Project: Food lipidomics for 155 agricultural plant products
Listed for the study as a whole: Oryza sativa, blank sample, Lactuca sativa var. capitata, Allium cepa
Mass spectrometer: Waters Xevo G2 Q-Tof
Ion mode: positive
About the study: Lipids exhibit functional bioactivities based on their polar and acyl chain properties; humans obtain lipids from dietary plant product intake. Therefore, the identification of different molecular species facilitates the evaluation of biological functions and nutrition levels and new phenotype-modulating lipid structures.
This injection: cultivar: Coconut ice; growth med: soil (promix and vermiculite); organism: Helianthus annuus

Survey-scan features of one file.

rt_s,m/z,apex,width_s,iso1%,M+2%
3,129.104,3.4e2,1,-,-
4,149.928,7.5e2,2,-,-
4,714.508,3.2e2,1,-,-
4,391.283,3.2e2,2,-,-
5,171.148,3.9e2,3,-,-
5,190.962,4.5e2,1,-,-
7,190.959,5.4e2,3,-,-
7,103.957,3.5e2,2,-,-
7,171.153,3.4e2,2,-,-
8,147.940,4.8e2,2,-,-
8,149.026,3.5e2,4,-,-
8,196.999,3.8e2,7,-,-
10,144.984,1.1e3,9,-,-
11,155.973,6.7e2,1,-,-
11,103.959,3.1e2,2,-,-
12,170.130,5.8e2,2,-,-
12,171.147,4.0e2,2,-,-
12,190.960,4.5e2,3,-,-
13,147.930,7.0e2,8,-,-
13,171.152,4.1e2,3,-,-
13,146.979,3.9e2,1,-,-
14,123.056,8.7e2,3,-,-
14,219.030,8.0e2,3,-,-
14,255.100,4.8e2,4,-,-
14,184.082,4.8e2,5,-,-
15,127.040,9.2e2,4,-,-
16,138.055,7.3e2,4,-,-
16,145.052,5.0e2,4,-,-
18,427.175,6.9e2,5,-,-
18,357.136,4.9e2,9,-,-
18,137.060,4.7e2,8,-,-
18,205.087,3.3e2,7,-,-
19,199.074,1.3e3,8,-,-
19,195.102,1.0e3,7,-,-
19,219.101,8.3e2,10,-,-
19,246.121,4.6e2,8,-,-
19,269.173,4.5e2,11,-,-
19,177.055,4.4e2,7,-,-
19,223.148,3.9e2,11,-,-
22,171.117,1.3e3,10,-,-
